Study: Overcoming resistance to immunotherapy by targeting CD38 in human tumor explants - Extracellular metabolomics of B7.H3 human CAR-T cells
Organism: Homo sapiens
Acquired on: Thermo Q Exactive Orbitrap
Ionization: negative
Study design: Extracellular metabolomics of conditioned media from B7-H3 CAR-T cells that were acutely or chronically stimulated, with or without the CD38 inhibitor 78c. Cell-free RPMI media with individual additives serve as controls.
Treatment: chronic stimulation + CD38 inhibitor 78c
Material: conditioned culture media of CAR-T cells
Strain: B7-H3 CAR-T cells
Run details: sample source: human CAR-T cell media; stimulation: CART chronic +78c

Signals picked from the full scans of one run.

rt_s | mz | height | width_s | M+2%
263 | 158.082 | 3.5e5 | 30 | -
264 | 474.172 | 6.6e5 | 14 | -
264 | 685.203 | 4.0e5 | 26 | -
264 | 345.065 | 3.9e5 | 10 | -
264 | 184.061 | 3.2e5 | 74 | -
265 | 288.108 | 2.2e6 | 18 | -
265 | 408.105 | 6.4e5 | 17 | -
265 | 172.061 | 4.6e5 | 47 | -
265 | 188.986 | 3.5e5 | 9 | -
265 | 215.056 | 3.2e5 | 26 | -
266 | 277.017 | 1.1e6 | 10 | -
266 | 228.117 | 3.3e5 | 47 | -
266 | 455.075 | 3.2e5 | 29 | -
266 | 215.067 | 2.8e5 | 22 | -
267 | 353.049 | 1.4e6 | 5 | -
267 | 132.057 | 1.1e6 | 5 | -
267 | 148.051 | 7.0e5 | 5 | -
267 | 121.052 | 6.0e5 | 6 | -
267 | 171.067 | 5.9e5 | 6 | -
267 | 157.052 | 4.5e5 | 8 | -
267 | 240.085 | 3.6e5 | 34 | -
268 | 137.072 | 2.6e6 | 53 | -
268 | 188.062 | 5.0e5 | 46 | -
268 | 465.181 | 3.3e5 | 29 | -
268 | 726.198 | 2.7e5 | 13 | -
269 | 329.094 | 9.3e5 | 59 | -
269 | 143.976 | 3.6e5 | 26 | -
269 | 177.040 | 3.1e5 | 40 | -
271 | 296.100 | 5.1e5 | 28 | -
271 | 228.138 | 4.7e5 | 39 | -
271 | 160.061 | 3.3e5 | 31 | -
271 | 220.107 | 3.0e5 | 40 | -
272 | 230.132 | 7.2e5 | 45 | -
272 | 211.024 | 5.7e5 | 10 | -
272 | 157.087 | 5.1e5 | 38 | -
272 | 353.097 | 3.8e5 | 51 | -
272 | 114.019 | 3.0e5 | 34 | -
272 | 351.076 | 2.6e5 | 56 | -
273 | 543.109 | 1.4e6 | 13 | -
273 | 155.082 | 6.5e5 | 10 | -
273 | 144.103 | 6.5e5 | 21 | -
273 | 118.038 | 4.6e5 | 49 | -
273 | 263.098 | 3.8e5 | 41 | -
273 | 228.136 | 3.5e5 | 35 | -
275 | 151.003 | 7.5e5 | 7 | -
275 | 202.072 | 5.7e5 | 40 | -
275 | 225.040 | 3.6e5 | 31 | -
275 | 86.025 | 3.3e5 | 38 | -
275 | 164.058 | 3.2e5 | 14 | -
276 | 227.019 | 9.2e5 | 28 | -
276 | 113.048 | 5.4e5 | 16 | -
276 | 309.022 | 3.3e5 | 24 | -
276 | 510.081 | 2.8e5 | 10 | -
277 | 145.014 | 9.9e5 | 22 | -
279 | 110.976 | 2.5e6 | 7 | -
279 | 115.070 | 1.3e6 | 15 | -
279 | 112.040 | 6.6e5 | 55 | -
279 | 169.014 | 6.0e5 | 29 | -
279 | 391.014 | 4.8e5 | 14 | -
279 | 219.051 | 3.5e5 | 31 | -
279 | 443.063 | 3.5e5 | 10 | -
279 | 244.054 | 3.1e5 | 21 | -
279 | 479.160 | 2.7e5 | 49 | -
280 | 115.003 | 1.0e6 | 25 | -
280 | 99.009 | 6.8e5 | 29 | -
280 | 353.049 | 5.5e5 | 22 | -
280 | 349.077 | 3.1e5 | 39 | -
281 | 236.092 | 1.3e6 | 34 | -
281 | 85.029 | 1.0e6 | 23 | -
281 | 210.040 | 6.6e5 | 18 | -
281 | 269.030 | 5.0e5 | 26 | -
281 | 199.072 | 3.3e5 | 18 | -
281 | 350.037 | 3.2e5 | 24 | -
282 | 110.976 | 2.9e6 | 10 | -
282 | 243.051 | 2.2e6 | 24 | -
282 | 509.078 | 1.4e6 | 21 | -
282 | 399.024 | 8.6e5 | 14 | -
282 | 499.138 | 4.2e5 | 22 | -
282 | 218.054 | 3.1e5 | 36 | -
283 | 151.003 | 8.2e5 | 18 | -
283 | 337.068 | 3.3e5 | 45 | -
283 | 139.003 | 2.8e5 | 26 | -
284 | 477.052 | 6.6e5 | 21 | -
284 | 240.051 | 2.9e5 | 31 | -
286 | 219.106 | 2.3e6 | 39 | -
286 | 130.022 | 4.3e5 | 18 | -
286 | 183.006 | 3.0e5 | 17 | -
287 | 221.066 | 1.4e6 | 30 | -
287 | 463.084 | 6.2e5 | 20 | -
287 | 315.035 | 5.5e5 | 37 | -
287 | 389.058 | 5.1e5 | 41 | -
287 | 258.076 | 4.7e5 | 20 | -
287 | 628.183 | 4.5e5 | 18 | -
287 | 155.002 | 3.3e5 | 17 | -
288 | 117.019 | 1.2e6 | 31 | -
288 | 189.004 | 1.1e6 | 33 | -
288 | 221.030 | 8.1e5 | 31 | -
288 | 195.049 | 4.9e5 | 23 | -
288 | 312.108 | 3.8e5 | 13 | -
288 | 244.099 | 3.6e5 | 36 | -
288 | 298.943 | 3.5e5 | 7 | -
288 | 110.036 | 3.5e5 | 18 | -
288 | 310.120 | 3.0e5 | 20 | -
288 | 281.098 | 2.6e5 | 22 | -
289 | 570.213 | 9.7e5 | 37 | -
289 | 312.094 | 3.5e5 | 28 | -
290 | 352.105 | 1.3e6 | 54 | -
290 | 171.030 | 8.3e5 | 33 | -
290 | 231.141 | 3.5e5 | 45 | -
291 | 478.066 | 7.7e5 | 18 | -
291 | 253.075 | 4.4e5 | 25 | -
291 | 236.105 | 3.8e5 | 79 | -
291 | 161.009 | 3.4e5 | 26 | -
291 | 156.066 | 2.8e5 | 29 | -
292 | 322.077 | 8.1e5 | 37 | -
292 | 125.024 | 7.6e5 | 28 | -
292 | 546.154 | 7.3e5 | 17 | -
292 | 307.088 | 5.4e5 | 46 | -
292 | 196.052 | 4.2e5 | 20 | -
292 | 158.061 | 3.7e5 | 47 | -
292 | 153.030 | 3.4e5 | 31 | -
292 | 271.046 | 2.9e5 | 18 | -
294 | 173.045 | 1.8e6 | 23 | -
294 | 454.066 | 1.5e6 | 20 | -
294 | 541.112 | 9.0e5 | 24 | -
294 | 408.141 | 8.9e5 | 13 | -
294 | 156.075 | 7.3e5 | 14 | -
294 | 217.035 | 7.2e5 | 18 | -
294 | 573.140 | 6.7e5 | 34 | -
294 | 659.222 | 4.4e5 | 16 | -
294 | 254.078 | 4.3e5 | 36 | -
294 | 725.195 | 3.9e5 | 51 | -
294 | 323.140 | 3.7e5 | 17 | -
294 | 277.056 | 3.5e5 | 36 | -
294 | 143.035 | 3.0e5 | 25 | -
294 | 138.075 | 2.9e5 | 43 | -
294 | 281.150 | 2.6e5 | 15 | -
294 | 343.088 | 2.6e5 | 28 | -
295 | 595.172 | 2.5e6 | 15 | -
295 | 173.095 | 1.8e6 | 15 | -
295 | 232.924 | 1.5e6 | 7 | -
295 | 176.071 | 1.4e6 | 59 | -
295 | 154.947 | 1.1e6 | 5 | -
295 | 204.064 | 1.0e6 | 15 | -
295 | 265.074 | 1.0e6 | 37 | -
295 | 165.069 | 9.2e5 | 15 | -
295 | 374.087 | 8.4e5 | 53 | -
295 | 265.044 | 6.4e5 | 17 | -
295 | 233.093 | 6.3e5 | 20 | -
295 | 745.224 | 5.7e5 | 13 | -
295 | 258.007 | 4.4e5 | 15 | -
295 | 170.997 | 4.0e5 | 60 | -
295 | 208.061 | 4.0e5 | 44 | -
295 | 146.082 | 4.0e5 | 40 | -
295 | 162.056 | 3.6e5 | 130 | -
295 | 306.058 | 3.5e5 | 15 | -
295 | 76.779 | 3.5e5 | 54 | -
295 | 525.066 | 3.4e5 | 22 | -
295 | 128.054 | 3.4e5 | 18 | -
295 | 118.066 | 3.0e5 | 16 | -
295 | 409.128 | 3.0e5 | 16 | -
295 | 78.137 | 2.8e5 | 21 | -
295 | 615.233 | 2.8e5 | 49 | -
296 | 393.112 | 2.4e6 | 28 | -
296 | 164.064 | 1.6e6 | 17 | -
296 | 542.127 | 9.8e5 | 22 | -
296 | 410.087 | 9.5e5 | 15 | -
296 | 190.087 | 6.6e5 | 23 | -
296 | 197.009 | 6.4e5 | 23 | -
296 | 273.072 | 6.3e5 | 41 | -
296 | 150.056 | 6.1e5 | 24 | -
296 | 323.107 | 6.1e5 | 52 | -
296 | 434.087 | 4.1e5 | 18 | -
296 | 279.039 | 3.8e5 | 14 | -
297 | 645.254 | 3.5e5 | 29 | -
298 | 106.041 | 2.4e6 | 24 | -
298 | 132.057 | 2.0e6 | 5 | -
298 | 353.049 | 1.6e6 | 5 | -
298 | 145.052 | 1.4e6 | 5 | -
298 | 121.052 | 1.3e6 | 5 | -
298 | 229.098 | 1.1e6 | 10 | -
298 | 168.013 | 1.1e6 | 31 | -
298 | 131.036 | 8.8e5 | 108 | -
298 | 171.067 | 8.7e5 | 6 | -
298 | 458.150 | 8.5e5 | 9 | -
298 | 163.062 | 8.4e5 | 8 | -
298 | 435.134 | 8.2e5 | 8 | -
298 | 148.051 | 7.7e5 | 5 | -
298 | 118.041 | 7.6e5 | 8 | -
298 | 192.066 | 7.2e5 | 17 | -
298 | 136.051 | 6.9e5 | 5 | -
298 | 159.067 | 6.2e5 | 13 | -
298 | 157.052 | 5.7e5 | 8 | -
298 | 189.078 | 5.6e5 | 8 | -
298 | 120.056 | 5.6e5 | 6 | -
298 | 175.062 | 5.5e5 | 10 | -
298 | 134.036 | 5.5e5 | 5 | -
298 | 130.041 | 5.3e5 | 15 | -
298 | 122.036 | 5.2e5 | 24 | -
298 | 200.093 | 4.9e5 | 6 | -
298 | 162.067 | 4.7e5 | 16 | -
298 | 147.067 | 4.7e5 | 7 | -
298 | 150.067 | 4.2e5 | 5 | -
298 | 198.078 | 4.2e5 | 15 | -
298 | 153.019 | 4.0e5 | 38 | -
298 | 298.943 | 3.3e5 | 10 | -
298 | 186.078 | 3.2e5 | 28 | -
298 | 173.082 | 3.1e5 | 26 | -
298 | 214.073 | 2.6e5 | 26 | -
298 | 482.150 | 2.6e5 | 15 | -
298 | 164.048 | 2.6e5 | 15 | -
299 | 518.127 | 2.0e6 | 23 | -
299 | 112.040 | 1.6e6 | 37 | -
300 | 245.077 | 2.0e6 | 17 | -
300 | 258.061 | 1.8e6 | 32 | -
300 | 266.118 | 5.4e5 | 18 | -
302 | 201.040 | 3.5e5 | 68 | -
303 | 185.093 | 5.4e5 | 14 | -
303 | 519.130 | 5.3e5 | 24 | -
303 | 113.024 | 5.0e5 | 61 | -
304 | 71.014 | 1.3e6 | 3 | -
304 | 188.986 | 1.0e6 | 20 | -
304 | 173.009 | 8.6e5 | 28 | -
304 | 196.028 | 8.4e5 | 36 | -
304 | 123.902 | 4.7e5 | 61 | -
304 | 525.117 | 3.4e5 | 21 | -
305 | 169.062 | 6.7e5 | 41 | -
306 | 132.996 | 2.2e6 | 5 | -
306 | 644.250 | 8.7e5 | 26 | -
306 | 241.035 | 4.8e5 | 39 | -
306 | 141.019 | 4.6e5 | 48 | -
306 | 244.119 | 4.2e5 | 37 | -
306 | 91.035 | 4.1e5 | 14 | -
306 | 317.051 | 3.3e5 | 31 | -
307 | 76.970 | 1.6e6 | 55 | -
307 | 130.051 | 8.6e5 | 39 | -
307 | 135.045 | 3.3e5 | 23 | -
308 | 151.006 | 2.3e6 | 5 | -
308 | 135.066 | 4.1e5 | 14 | -
308 | 435.063 | 4.0e5 | 15 | -
308 | 459.165 | 3.4e5 | 9 | -
308 | 232.119 | 3.0e5 | 37 | -
310 | 100.040 | 1.2e6 | 17 | -
310 | 228.051 | 6.3e5 | 42 | -
310 | 317.068 | 3.4e5 | 16 | -
310 | 192.013 | 3.1e5 | 31 | -
311 | 132.056 | 7.7e5 | 6 | -
311 | 82.954 | 4.6e5 | 14 | -
311 | 91.049 | 3.9e5 | 5 | -
312 | 413.083 | 1.9e6 | 45 | -
312 | 175.047 | 6.7e5 | 10 | -
312 | 91.044 | 6.2e5 | 15 | -
312 | 91.046 | 3.4e5 | 13 | -
312 | 135.971 | 2.6e5 | 48 | -
313 | 91.037 | 2.6e6 | 8 | -
313 | 91.042 | 2.3e6 | 11 | -
313 | 91.044 | 1.4e6 | 13 | -
313 | 210.973 | 1.3e6 | 7 | -
313 | 195.013 | 8.7e5 | 20 | -
313 | 182.046 | 6.8e5 | 26 | -
313 | 91.063 | 5.5e5 | 9 | -
313 | 230.067 | 4.9e5 | 44 | -
313 | 203.111 | 4.0e5 | 41 | -
313 | 392.173 | 3.7e5 | 13 | -
314 | 98.025 | 1.3e6 | 52 | -
314 | 103.999 | 4.2e5 | 121 | -
314 | 194.017 | 2.7e5 | 20 | -
315 | 190.076 | 1.4e6 | 13 | -
315 | 72.993 | 1.0e6 | 15 | -
315 | 552.165 | 9.7e5 | 15 | -
315 | 293.051 | 8.6e5 | 17 | -
315 | 367.082 | 6.8e5 | 10 | -
315 | 133.996 | 6.6e5 | 15 | -
315 | 226.083 | 4.6e5 | 13 | -
315 | 289.103 | 3.6e5 | 20 | -
315 | 404.100 | 3.6e5 | 11 | -
315 | 172.987 | 3.1e5 | 17 | -
317 | 146.046 | 2.9e6 | 56 | -
317 | 157.013 | 2.7e6 | 17 | -
317 | 391.081 | 5.1e5 | 9 | -
317 | 136.028 | 4.5e5 | 17 | -
317 | 209.083 | 3.4e5 | 9 | -
318 | 142.051 | 1.4e6 | 46 | -
318 | 91.063 | 7.2e5 | 7 | -
318 | 88.040 | 4.7e5 | 55 | -
318 | 414.087 | 4.4e5 | 22 | -
318 | 152.006 | 2.6e5 | 17 | -
318 | 507.202 | 2.6e5 | 56 | -
319 | 197.005 | 3.0e5 | 15 | -
320 | 159.067 | 3.1e5 | 15 | -
320 | 450.160 | 3.0e5 | 15 | -
320 | 96.985 | 2.8e5 | 51 | -
320 | 230.086 | 2.6e5 | 23 | -
322 | 110.024 | 1.4e6 | 52 | -
322 | 247.062 | 5.0e5 | 13 | -
322 | 288.107 | 4.8e5 | 10 | -
322 | 199.072 | 4.1e5 | 41 | -
322 | 263.051 | 4.1e5 | 17 | -
322 | 265.057 | 3.9e5 | 14 | -
322 | 172.098 | 3.7e5 | 55 | -
323 | 216.087 | 1.6e6 | 47 | -
323 | 75.009 | 8.7e5 | 22 | -
323 | 188.056 | 7.1e5 | 48 | -
323 | 463.035 | 5.7e5 | 30 | -
323 | 152.035 | 5.7e5 | 9 | -
323 | 140.035 | 4.4e5 | 41 | -
323 | 463.072 | 3.6e5 | 28 | -
323 | 256.093 | 3.3e5 | 13 | -
323 | 167.046 | 3.2e5 | 40 | -
323 | 116.959 | 3.1e5 | 31 | -
323 | 356.079 | 2.8e5 | 8 | -
325 | 130.046 | 6.6e5 | 6 | -
325 | 219.175 | 5.0e5 | 78 | -
325 | 225.051 | 4.3e5 | 30 | -
325 | 327.984 | 4.0e5 | 9 | -
325 | 188.092 | 3.7e5 | 25 | -
325 | 130.102 | 3.4e5 | 7 | -
325 | 236.033 | 3.3e5 | 16 | -
325 | 337.073 | 3.2e5 | 9 | -
325 | 321.063 | 2.9e5 | 6 | -
325 | 99.020 | 2.6e5 | 25 | -
326 | 302.068 | 1.3e6 | 13 | -
326 | 111.008 | 1.1e6 | 15 | -
326 | 257.030 | 1.1e6 | 33 | -
326 | 190.051 | 5.3e5 | 15 | -
326 | 215.082 | 4.3e5 | 21 | -
326 | 299.041 | 3.3e5 | 25 | -
326 | 229.098 | 3.1e5 | 19 | -
327 | 302.056 | 2.5e6 | 9 | -
327 | 229.083 | 2.2e6 | 39 | -
327 | 130.080 | 2.1e6 | 18 | -
327 | 328.981 | 1.5e6 | 11 | -
327 | 130.078 | 1.1e6 | 15 | -
327 | 183.006 | 8.5e5 | 10 | -
327 | 99.009 | 7.1e5 | 14 | -
327 | 448.163 | 6.4e5 | 15 | -
327 | 165.040 | 6.3e5 | 38 | -
327 | 137.024 | 5.7e5 | 25 | -
327 | 207.077 | 4.7e5 | 14 | -
327 | 83.014 | 2.9e5 | 25 | -
327 | 214.108 | 2.7e5 | 14 | -
328 | 89.021 | 1.9e6 | 11 | -
328 | 278.124 | 1.2e6 | 9 | -
328 | 250.007 | 1.1e6 | 10 | -
328 | 130.104 | 7.5e5 | 16 | -
328 | 158.082 | 7.2e5 | 22 | -
328 | 160.061 | 7.0e5 | 17 | -
328 | 173.026 | 5.5e5 | 10 | -
328 | 124.040 | 5.0e5 | 31 | -
328 | 237.061 | 4.7e5 | 13 | -
328 | 84.045 | 4.6e5 | 18 | -
328 | 197.057 | 4.3e5 | 13 | -
328 | 183.030 | 4.1e5 | 26 | -
328 | 289.056 | 3.9e5 | 22 | -
328 | 301.072 | 3.9e5 | 13 | -
328 | 74.025 | 3.6e5 | 31 | -
328 | 89.046 | 3.2e5 | 16 | -
328 | 347.043 | 3.1e5 | 13 | -
328 | 329.051 | 2.7e5 | 39 | -
328 | 82.030 | 2.7e5 | 41 | -
328 | 180.103 | 2.6e5 | 21 | -
329 | 103.040 | 2.4e6 | 53 | -
329 | 353.049 | 2.1e6 | 6 | -
329 | 333.091 | 1.2e6 | 5 | -
329 | 192.048 | 1.1e6 | 6 | -
329 | 390.157 | 1.0e6 | 17 | -
329 | 139.051 | 8.3e5 | 60 | -
329 | 274.073 | 4.8e5 | 13 | -
329 | 150.023 | 4.5e5 | 30 | -
329 | 171.067 | 4.4e5 | 9 | -
329 | 156.103 | 3.9e5 | 24 | -
329 | 226.075 | 3.6e5 | 13 | -
329 | 389.161 | 3.5e5 | 7 | -
329 | 291.052 | 3.1e5 | 22 | -
330 | 89.022 | 1.9e6 | 5 | -
330 | 170.079 | 1.1e6 | 15 | -
330 | 185.093 | 8.0e5 | 15 | -
330 | 217.052 | 7.8e5 | 21 | -
330 | 144.030 | 5.8e5 | 64 | -
330 | 232.924 | 5.1e5 | 10 | -
330 | 89.014 | 4.4e5 | 23 | -
330 | 218.067 | 4.0e5 | 24 | -
330 | 238.127 | 3.5e5 | 21 | -
330 | 176.028 | 2.8e5 | 16 | -
331 | 131.084 | 2.6e6 | 15 | -
331 | 172.958 | 2.6e6 | 28 | -
331 | 103.015 | 1.9e6 | 11 | -
331 | 298.989 | 1.1e6 | 8 | -
331 | 283.163 | 9.7e5 | 15 | -
331 | 360.065 | 5.2e5 | 31 | -
331 | 96.970 | 4.1e5 | 225 | -
331 | 260.049 | 4.1e5 | 29 | -
331 | 242.139 | 3.9e5 | 15 | -
331 | 228.099 | 3.8e5 | 17 | -
331 | 351.020 | 2.6e5 | 21 | -
333 | 130.094 | 2.4e6 | 18 | -
333 | 263.023 | 2.2e6 | 18 | -
333 | 98.024 | 1.2e6 | 26 | -
333 | 198.150 | 1.2e6 | 18 | -
333 | 224.091 | 8.4e5 | 49 | -
